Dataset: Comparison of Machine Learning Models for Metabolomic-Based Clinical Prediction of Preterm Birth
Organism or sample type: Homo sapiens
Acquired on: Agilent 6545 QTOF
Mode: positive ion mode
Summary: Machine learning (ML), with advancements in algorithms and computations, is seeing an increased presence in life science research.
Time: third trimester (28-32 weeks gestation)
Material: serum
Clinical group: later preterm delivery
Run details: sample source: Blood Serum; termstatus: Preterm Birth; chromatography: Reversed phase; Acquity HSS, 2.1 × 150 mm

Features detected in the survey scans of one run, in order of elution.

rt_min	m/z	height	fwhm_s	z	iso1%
11.17	691.968	6.3e2	13	2	84
11.17	548.676	5.9e2	13	-	-
11.19	483.316	8.7e2	13	-	-
11.20	361.177	2.6e3	5	-	-
11.20	479.835	1.9e3	13	2	51
11.20	752.519	5.9e2	12	-	-
11.21	577.373	3.9e3	13	2	59
11.21	574.895	1.8e3	14	2	66
11.21	581.364	9.7e2	4	-	-
11.21	470.962	5.5e2	13	-	-
11.22	751.516	1.8e3	10	-	-
11.22	534.001	6.2e2	13	3	77
11.23	366.206	9.7e2	3	1	31
11.25	672.935	1.1e3	14	-	-
11.25	578.375	9.0e2	13	-	-
11.27	349.176	1.4e3	4	1	23
11.27	391.186	1.1e3	10	-	-
11.29	672.433	1.6e3	15	-	-
11.29	669.955	9.3e2	13	-	-
11.29	479.261	5.5e2	6	-	-
11.30	507.328	7.4e2	6	-	-
11.30	385.168	1.0e3	4	-	-
11.30	753.438	6.7e2	2	-	-
11.30	670.457	6.5e2	14	-	-
11.31	439.188	1.6e3	4	1	31
11.31	211.112	8.4e2	4	-	-
11.31	463.302	6.5e2	7	-	-
11.31	509.307	2.2e3	3	1	28
11.31	190.599	6.4e2	4	-	-
11.31	532.382	6.4e2	4	-	-
11.32	419.276	6.9e2	6	-	-
11.33	519.326	5.7e2	13	3	72
11.34	375.249	7.4e2	6	-	-
11.34	321.239	6.9e2	5	-	-
11.34	897.609	5.8e2	10	1	50
11.35	460.300	3.1e3	11	-	-
11.35	457.822	1.3e3	11	-	-
11.35	555.862	2.0e3	11	2	37
11.35	552.882	1.8e3	11	2	55
11.36	467.307	9.9e2	10	-	-
11.37	555.360	3.7e3	12	-	-
11.37	460.802	1.5e3	12	-	-
11.37	647.942	9.6e2	12	2	71
11.38	707.490	1.0e3	9	-	-
11.38	458.323	6.4e2	12	-	-
11.40	650.420	1.7e3	12	2	69
11.41	361.177	1.9e3	8	1	25
11.41	649.447	7.1e2	7	-	-
11.42	651.423	5.9e2	11	-	-
11.43	534.349	5.4e2	17	-	-
11.43	530.869	1.3e3	15	-	-
11.44	350.304	7.3e2	3	-	-
11.44	313.214	7.0e2	7	-	-
11.44	629.410	5.4e2	12	-	-
11.45	502.336	7.2e2	3	-	-
11.45	474.304	7.6e2	2	-	-
11.45	305.246	6.7e2	4	-	-
11.46	479.261	3.5e3	3	1	22
11.46	605.422	8.9e2	6	1	38
11.46	718.471	8.0e2	3	-	-
11.46	745.409	6.8e2	3	-	-
11.47	98.961	9.5e2	7	-	-
11.48	321.239	1.7e3	3	1	21
11.48	561.396	1.0e3	6	-	-
11.50	325.213	1.2e3	5	-	-
11.50	853.584	8.7e2	8	-	-
11.50	435.270	6.8e2	5	-	-
11.50	626.431	6.4e2	14	-	-
11.51	303.230	8.6e2	4	-	-
11.51	595.381	6.3e2	5	-	-
11.52	625.929	9.8e2	13	-	-
11.52	517.370	9.6e2	6	-	-
11.52	531.370	8.6e2	14	-	-
11.53	533.347	2.3e3	17	-	-
11.53	628.407	1.8e3	14	2	60
11.54	233.190	1.3e3	3	-	-
11.54	435.809	5.9e2	7	-	-
11.55	369.427	1.2e3	25	-	-
11.55	473.343	1.0e3	6	-	-
11.56	533.849	1.2e3	16	-	-
11.57	438.287	1.3e3	9	2	49
11.57	429.318	1.0e3	6	-	-
11.58	606.394	1.7e3	13	-	-
11.59	604.418	6.7e2	14	-	-
11.61	606.895	1.3e3	12	-	-
11.61	385.292	5.5e2	7	-	-
11.62	512.502	1.8e3	7	1	29
11.63	511.334	2.4e3	12	2	60
11.63	508.856	1.3e3	13	-	-
11.63	603.916	9.9e2	14	-	-
11.64	425.213	6.7e2	4	-	-
11.66	416.274	7.4e2	10	-	-
11.66	509.357	6.9e2	11	-	-
11.66	701.453	6.4e2	12	-	-
11.68	809.558	5.5e2	11	-	-
11.71	493.276	1.2e3	4	1	24
11.73	584.381	1.6e3	12	1	27
11.74	489.822	8.6e2	12	-	-
11.75	584.882	1.0e3	14	2	43
11.76	297.240	3.1e3	4	1	13
11.76	679.441	7.4e2	11	-	-
11.76	582.404	5.9e2	13	-	-
11.76	487.343	5.9e2	17	-	-
11.76	385.292	5.6e2	3	-	-
11.77	341.265	1.0e3	4	-	-
11.78	309.203	4.2e3	3	1	14
11.78	489.321	1.5e3	12	-	-
11.78	581.903	1.0e3	11	-	-
11.78	199.169	6.8e2	4	-	-
11.78	332.279	5.5e2	4	-	-
11.78	111.117	6.2e2	4	-	-
11.81	496.329	9.3e2	10	-	-
11.82	486.843	8.9e2	13	-	-
11.87	559.890	9.1e2	12	-	-
11.87	562.870	7.8e2	13	-	-
11.88	103.955	1.9e3	58	-	-
11.89	657.428	8.1e2	13	-	-
11.89	560.392	5.8e2	12	-	-
11.90	562.367	1.4e3	12	-	-
11.90	654.950	5.7e2	13	-	-
11.92	335.151	9.9e2	3	-	-
11.92	657.929	5.8e2	14	-	-
11.94	466.533	8.5e2	6	1	39
11.95	464.830	5.5e2	10	-	-
11.96	467.307	8.7e2	9	-	-
11.99	635.415	6.6e2	15	-	-
12.00	355.281	1.1e3	9	-	-
12.00	564.606	9.2e2	12	-	-
12.00	350.304	6.6e2	5	-	-
12.00	632.937	5.5e2	18	-	-
12.01	541.537	7.7e2	7	-	-
12.01	327.228	1.7e3	5	1	23
12.01	311.255	1.6e3	10	-	-
12.02	489.354	2.2e3	3	1	23
12.02	751.458	7.1e2	3	-	-
12.02	305.246	5.6e2	6	-	-
12.03	540.534	2.6e3	6	-	-
12.03	509.380	1.6e3	3	1	29
12.03	531.364	8.4e2	2	-	-
12.03	511.335	7.4e2	3	-	-
12.03	326.162	6.1e2	4	-	-
12.03	463.338	6.1e2	4	-	-
12.03	90.976	1.1e3	4	-	-
12.03	533.380	8.9e2	5	1	33
12.03	527.256	7.9e2	2	-	-
12.03	491.369	6.6e2	4	-	-
12.04	460.362	2.8e3	4	1	25
12.04	226.951	1.7e3	3	-	-
12.04	432.331	1.1e3	3	1	26
12.04	415.304	8.2e2	2	-	-
12.04	487.338	7.0e2	4	1	35
12.04	140.068	6.9e2	6	-	-
12.04	575.411	7.8e2	7	-	-
12.05	537.339	9.4e2	4	1	32
12.05	461.322	6.3e2	5	-	-
12.06	485.111	6.8e2	3	-	-
12.06	619.437	5.7e2	7	-	-
12.06	507.292	1.6e3	5	1	29
12.06	475.338	7.2e2	5	-	-
12.07	795.485	5.6e2	3	-	-
12.08	531.383	8.8e2	7	-	-
12.09	530.367	7.7e2	4	-	-
12.09	537.877	6.7e2	14	-	-
12.09	487.358	1.0e3	7	-	-
12.10	540.355	8.5e2	14	-	-
12.13	443.333	1.1e3	7	-	-
12.13	613.401	6.6e2	12	-	-
12.14	118.122	3.8e3	54	-	-
12.15	105.953	8.5e2	57	-	-
12.15	399.307	6.3e2	9	-	-
12.16	610.924	5.8e2	11	2	64
12.19	518.341	8.0e2	10	2	58
12.20	329.247	1.9e3	3	1	24
12.20	373.210	1.9e3	4	1	26
12.21	441.202	1.2e3	4	1	29
12.21	333.276	7.7e2	5	-	-
12.22	100.112	1.0e3	145	-	-
12.23	314.268	3.1e3	4	1	16
12.24	494.565	4.0e3	7	1	33
12.24	352.177	1.4e3	5	-	-
12.25	146.980	3.9e3	59	-	-
12.25	311.149	8.2e2	5	-	-
12.25	354.173	5.6e2	4	-	-
12.27	134.118	1.1e3	86	-	-
12.30	123.092	1.5e3	274	-	-
12.31	525.349	6.7e2	9	-	-
12.31	111.020	6.9e2	24	-	-
12.31	591.389	5.5e2	12	2	53
12.32	124.087	1.0e3	110	-	-
12.34	809.500	1.3e3	2	1	39
12.36	305.247	2.0e3	4	1	20
12.36	349.210	1.1e3	4	1	25
12.36	140.068	7.5e2	3	-	-
12.36	365.159	5.8e2	5	-	-
12.36	535.395	9.7e2	5	1	32
12.36	429.153	8.1e2	4	-	-
12.37	508.580	5.4e2	9	-	-
12.40	381.203	8.9e2	5	-	-
12.41	139.987	8.4e2	15	-	-
12.42	98.961	1.7e3	15	-	-
12.42	145.955	1.1e3	14	-	-
12.43	100.956	7.4e2	14	-	-
12.43	186.981	1.8e3	14	-	-
12.43	99.969	1.0e3	6	-	-
12.43	140.995	8.5e2	13	-	-
12.44	143.959	2.8e3	7	-	-
12.44	116.972	1.1e3	6	-	-
12.44	75.945	7.0e2	6	-	-
12.45	682.362	2.6e3	3	1	30
12.46	659.286	2.1e3	5	1	30
12.46	274.273	6.9e2	27	-	-
12.47	568.564	6.9e2	8	1	55
12.47	140.068	1.4e3	5	-	-
12.47	451.302	6.4e2	4	-	-
12.47	727.273	6.4e2	3	-	-
12.47	341.159	6.2e2	7	-	-
12.48	485.321	1.0e3	3	-	-
12.48	405.154	9.3e2	7	-	-
12.48	343.221	6.0e2	3	-	-
12.48	463.338	2.6e3	3	1	24
12.48	489.353	1.7e3	5	1	29
12.48	557.379	1.4e3	3	1	30
12.48	513.353	1.3e3	3	1	27
12.48	90.976	8.9e2	4	-	-
12.48	511.335	7.5e2	4	-	-
12.48	303.154	6.2e2	4	-	-
12.48	515.369	5.8e2	5	-	-
12.49	535.396	4.1e3	3	1	23
12.49	559.395	1.4e3	4	1	37
12.49	561.411	1.1e3	4	1	35
12.49	437.192	8.3e2	6	-	-
12.49	281.248	6.7e2	4	-	-
12.49	491.369	5.9e2	4	-	-
12.50	509.380	3.3e3	3	1	28
12.50	266.172	7.0e2	5	-	-
12.51	487.338	1.3e3	7	1	38
12.51	531.362	1.2e3	3	1	30
12.52	381.203	6.5e2	5	-	-
12.56	524.602	5.4e2	7	-	-
12.58	184.986	4.2e3	21	-	-
12.58	140.995	8.6e2	21	-	-
12.58	75.945	5.7e2	13	-	-
12.58	145.955	9.4e2	18	-	-
12.60	143.959	2.4e3	21	-	-
12.60	98.961	1.5e3	15	-	-
12.60	224.164	6.0e2	71	-	-
12.60	100.956	5.7e2	15	-	-
12.62	535.395	1.0e3	4	-	-
12.62	99.969	8.8e2	18	-	-
12.63	350.212	1.2e3	4	-	-
12.67	186.981	1.6e3	20	-	-
12.72	460.269	5.4e2	18	-	-
12.73	363.182	1.4e3	3	1	28
12.77	558.398	9.2e2	3	1	39
12.77	535.323	9.6e2	4	-	-
12.79	408.307	1.2e3	4	-	-
12.88	469.387	1.6e3	4	1	29
12.88	514.445	1.2e3	3	1	37
12.90	521.418	8.7e2	6	-	-
12.93	431.383	1.2e3	2	-	-
12.94	584.487	9.6e2	2	-	-
12.95	408.307	3.5e3	5	1	21
12.95	605.375	9.5e2	3	1	31
12.95	250.178	7.2e2	6	-	-
12.96	583.393	3.9e3	3	1	29
12.96	537.411	2.9e3	2	1	29
12.96	513.351	2.2e3	3	1	32
12.96	489.354	1.5e3	4	1	28
12.96	559.394	1.5e3	3	1	41
12.96	541.385	1.1e3	4	-	-
12.96	511.336	8.3e2	4	-	-
12.96	543.399	6.4e2	4	-	-
12.96	581.375	6.0e2	3	-	-
12.96	586.502	1.0e3	5	-	-
12.96	537.351	7.0e2	4	-	-
12.96	294.938	5.6e2	24	-	-
12.97	607.391	3.4e3	3	1	28
12.97	266.173	8.0e2	6	-	-
12.97	107.966	6.1e2	30	-	-
12.98	158.964	2.0e3	6	-	-
12.98	437.192	7.3e2	7	-	-
12.98	493.325	6.3e2	4	-	-
12.98	515.369	2.1e3	4	1	23
12.98	90.976	1.8e3	4	-	-
12.98	140.068	1.0e3	6	-	-
12.98	613.442	8.7e2	5	1	48
12.99	226.951	3.7e3	6	-	-
13.00	243.941	9.0e2	27	-	-
13.01	395.219	2.2e3	8	-	-
13.01	397.215	7.4e2	8	-	-
13.06	184.986	2.3e3	4	-	-
13.06	186.981	7.4e2	5	-	-
13.07	514.445	8.1e2	10	1	31
13.07	116.972	5.9e2	5	-	-
13.08	143.959	1.4e3	3	-	-
13.08	98.961	5.8e2	3	-	-
13.10	406.328	1.6e3	9	1	25
13.10	339.182	7.8e2	7	-	-
13.10	216.923	7.1e2	20	-	-
13.10	489.354	6.8e2	4	-	-
13.11	617.473	8.7e2	4	1	33
13.11	613.442	5.8e2	4	-	-
13.11	513.352	2.0e3	3	1	34
13.11	140.068	9.2e2	5	-	-
13.11	589.442	8.4e2	3	-	-
13.12	535.396	1.5e3	3	-	-
13.12	382.204	8.2e2	7	-	-
13.12	557.378	5.3e2	3	-	-
13.12	607.390	1.9e3	3	1	29
13.12	615.458	1.2e3	4	1	31
13.12	90.976	1.0e3	4	-	-
13.14	380.208	2.4e3	7	-	-
13.14	586.502	9.7e2	4	1	36
13.17	517.385	5.3e2	10	-	-
13.23	430.912	5.4e2	123	-	-
13.26	122.096	5.7e2	103	-	-
13.40	563.427	9.3e2	5	1	33
13.67	365.135	9.4e2	97	-	-
13.77	124.087	8.6e2	100	-	-
13.82	494.565	5.4e2	77	-	-
13.98	243.884	1.2e3	34	-	-
13.98	522.596	1.1e3	73	-	-
14.07	617.474	2.1e3	4	1	36
14.07	382.224	7.7e2	4	-	-
14.08	519.401	2.1e3	3	1	31
14.08	542.477	1.1e3	3	1	49
14.08	640.549	5.8e2	4	-	-
14.16	103.955	1.7e3	102	-	-
14.25	121.966	5.6e2	37	-	-
14.29	146.980	3.2e3	102	-	-
14.39	105.953	7.0e2	101	-	-
14.39	413.266	1.9e3	5	1	26
14.41	436.341	6.7e2	5	-	-
14.47	393.296	1.3e3	5	-	-
14.54	299.138	6.3e2	6	-	-
14.55	629.233	6.5e2	5	1	39
14.56	585.269	3.4e3	6	1	31
14.56	584.261	5.6e2	6	-	-
14.69	338.341	2.5e3	6	1	26
14.70	101.964	1.4e3	14	-	-
14.71	147.952	6.8e2	15	-	-
14.73	126.967	1.3e3	14	-	-
14.73	84.945	1.0e3	14	-	-
14.73	285.911	5.7e2	12	-	-
14.74	160.949	1.4e3	13	-	-
14.74	114.956	2.5e3	13	-	-
14.74	117.959	2.2e3	10	-	-
14.74	78.999	1.1e3	9	-	-
14.74	92.006	9.4e2	10	-	-
14.74	102.955	6.3e2	16	-	-
14.74	162.945	6.1e2	8	-	-
14.75	133.930	1.2e3	8	-	-
14.75	125.972	6.3e2	16	-	-
14.75	135.926	7.7e2	10	-	-
14.75	176.953	5.4e2	12	-	-
14.76	203.971	2.6e3	11	-	-
14.76	141.983	1.4e3	15	-	-
14.76	92.503	1.3e3	9	-	-
14.76	174.956	8.0e2	10	-	-
14.76	139.987	4.1e3	15	-	-
14.76	140.995	3.9e3	15	-	-
14.76	284.910	3.4e3	14	-	-
14.76	100.956	3.4e3	13	-	-
14.76	75.945	3.2e3	14	-	-
14.76	69.994	2.7e3	9	-	-
14.76	142.991	1.4e3	14	-	-
14.76	77.940	1.2e3	13	-	-
14.76	138.980	5.6e2	8	-	-
14.77	116.972	3.5e3	18	-	-
14.77	91.008	2.1e3	8	-	-
14.77	118.967	1.4e3	17	-	-
14.77	70.991	1.4e3	8	-	-
14.77	116.951	1.1e3	12	-	-
14.78	117.979	7.0e2	17	-	-
14.78	286.906	1.3e3	14	-	-
14.78	111.020	1.2e3	12	-	-
14.79	112.018	5.6e2	18	-	-
14.81	317.268	1.1e3	10	-	-
14.82	299.258	1.1e3	8	-	-
14.83	281.247	1.9e3	9	1	17
14.89	614.533	6.7e2	10	1	46
14.92	619.489	2.1e3	11	1	38
14.92	653.427	2.1e3	12	1	30
15.05	243.884	1.0e3	3	-	-
15.05	90.507	9.4e2	3	-	-
